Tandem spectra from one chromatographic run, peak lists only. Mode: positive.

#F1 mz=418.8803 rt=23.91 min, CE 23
362.7257 (73), 350.8925 (99), 344.4894 (78), 300.6684 (82), 176.2396 (65), 169.2725 (72), 115.0811 (82), 78.5512 (73), 77.4490 (100), 59.5434 (69)

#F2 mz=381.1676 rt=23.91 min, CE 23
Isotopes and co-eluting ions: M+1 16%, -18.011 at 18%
381.1673 (100), 316.5500 (7), 314.6929 (7), 121.7868 (7), 118.8090 (6), 107.3655 (8), 87.7526 (6), 84.3043 (7), 75.6814 (7)

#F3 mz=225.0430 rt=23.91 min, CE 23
225.0431 (100), 202.0657 (36), 177.2100 (22), 105.8872 (20), 88.9782 (32)

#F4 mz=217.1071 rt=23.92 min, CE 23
217.1063 (100), 202.0889 (28), 202.0657 (31), 188.8938 (16), 106.0560 (19), 59.9018 (16)

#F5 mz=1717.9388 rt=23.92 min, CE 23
1564.3373 (77), 1269.8995 (69), 857.0712 (60), 452.7461 (76), 365.2782 (59), 352.0435 (57), 345.6145 (61), 202.0888 (100), 192.8718 (63), 187.3738 (68), 151.8024 (65)

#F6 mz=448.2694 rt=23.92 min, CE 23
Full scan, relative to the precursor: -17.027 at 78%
357.1465 (97), 297.9799 (90), 84.9436 (83), 77.9512 (100), 53.0196 (99)

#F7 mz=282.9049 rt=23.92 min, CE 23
239.0907 (99), 169.9638 (92), 95.0713 (100), 59.8898 (93)

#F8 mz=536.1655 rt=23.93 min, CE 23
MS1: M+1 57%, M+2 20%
415.0365 (34), 389.7784 (20), 389.1136 (16), 299.0610 (100), 281.0518 (28), 272.8892 (16), 104.0609 (21), 61.0273 (18)

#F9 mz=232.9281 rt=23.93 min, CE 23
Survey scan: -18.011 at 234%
202.0890 (100)

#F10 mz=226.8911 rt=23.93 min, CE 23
219.9335 (100), 212.2701 (75), 169.0800 (83), 64.0097 (79), 51.0047 (88)

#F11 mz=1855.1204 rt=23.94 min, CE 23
1569.6936 (100), 1407.0089 (94), 1322.9065 (99), 1154.1550 (100), 759.9598 (95), 672.7519 (96), 544.2957 (100), 422.8393 (86), 182.0146 (86), 167.9101 (85)

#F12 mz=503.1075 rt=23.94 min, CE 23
415.0371 (95), 299.0615 (100), 281.0512 (25), 167.0559 (28), 149.0450 (35), 131.0551 (26)

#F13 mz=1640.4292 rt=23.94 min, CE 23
1331.1769 (86), 1202.0623 (100), 1108.8806 (76), 964.2664 (77), 909.5125 (78), 674.4108 (94), 262.8801 (83), 223.7669 (91), 204.7917 (89), 197.6780 (73)

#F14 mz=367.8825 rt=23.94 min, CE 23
359.6557 (93), 321.4029 (95), 290.6805 (95), 164.6594 (94), 139.1946 (90), 106.9892 (99), 51.7317 (91), 51.5440 (100)

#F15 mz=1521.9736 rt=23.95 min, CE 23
1521.9767 (100), 1075.0027 (22), 779.1095 (21), 754.8230 (23), 656.0032 (21), 539.2902 (18), 515.5902 (18), 409.6866 (19), 314.5421 (26), 246.8653 (21), 235.5586 (22), 229.1526 (21), 228.0039 (20), 206.7493 (22)

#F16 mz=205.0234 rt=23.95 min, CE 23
205.0229 (100), 142.0063 (11), 88.9783 (18)

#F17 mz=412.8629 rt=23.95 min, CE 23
410.4295 (80), 282.9057 (91), 187.0663 (78), 139.0438 (90), 125.9697 (78), 95.9658 (100), 57.9475 (84)

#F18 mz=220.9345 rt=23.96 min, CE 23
204.9037 (14), 90.9765 (100)

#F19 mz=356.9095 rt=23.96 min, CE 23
297.8076 (60), 287.0063 (61), 202.0889 (100), 187.0375 (49)

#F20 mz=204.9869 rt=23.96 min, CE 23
204.9871 (100), 88.9781 (30), 55.0251 (11)

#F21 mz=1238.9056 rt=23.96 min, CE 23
1013.2606 (100), 716.2117 (80), 309.7040 (77), 299.0634 (89), 281.9102 (83), 270.0617 (76), 245.0269 (66)

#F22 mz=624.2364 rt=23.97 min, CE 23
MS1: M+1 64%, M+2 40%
369.1230 (100), 221.0841 (62), 166.8268 (66), 130.9807 (64)

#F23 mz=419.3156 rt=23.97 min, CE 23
350.8913 (100), 300.8919 (76), 282.9055 (92), 253.7893 (73), 250.8221 (75), 245.9998 (72), 225.9689 (68), 162.0555 (79), 128.8725 (64), 110.1205 (69), 99.8616 (67), 75.0420 (68), 71.0178 (80)

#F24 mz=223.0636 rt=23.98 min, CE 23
223.0635 (100), 202.0658 (20), 156.0788 (12), 67.9775 (11)

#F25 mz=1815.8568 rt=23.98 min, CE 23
1779.5251 (23), 1590.7059 (25), 892.0652 (22), 466.8608 (21), 357.3741 (23), 339.5886 (21), 203.0853 (100), 202.0657 (36), 180.2275 (22)

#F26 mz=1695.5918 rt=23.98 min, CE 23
1072.0486 (95), 497.7711 (90), 357.7798 (100)

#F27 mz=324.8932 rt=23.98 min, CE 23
308.3271 (55), 256.9054 (100), 242.2914 (72), 131.7108 (53), 68.8710 (57), 67.2672 (87)

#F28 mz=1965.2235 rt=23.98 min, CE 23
1906.2318 (100), 1674.3086 (94), 1067.7915 (86), 359.7053 (82), 252.0264 (70), 164.7181 (76), 151.1114 (88)

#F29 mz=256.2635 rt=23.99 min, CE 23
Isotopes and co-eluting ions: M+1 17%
256.2634 (100), 50.9004 (1)

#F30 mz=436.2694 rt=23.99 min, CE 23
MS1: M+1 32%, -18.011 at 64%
404.5471 (86), 399.5547 (100), 187.4060 (93), 157.5740 (84), 148.4380 (86), 117.4233 (87), 59.2111 (89), 59.0964 (92), 58.4268 (89), 57.3143 (97)

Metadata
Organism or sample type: Homo sapiens
MS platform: Thermo Orbitrap Exploris 240
Material: cultured fibroblast cells
Treatment: HCMV infection (TB40/E-GFP)
Time: 48 hours post infection
Strain: HFF-hTERT fibroblasts
This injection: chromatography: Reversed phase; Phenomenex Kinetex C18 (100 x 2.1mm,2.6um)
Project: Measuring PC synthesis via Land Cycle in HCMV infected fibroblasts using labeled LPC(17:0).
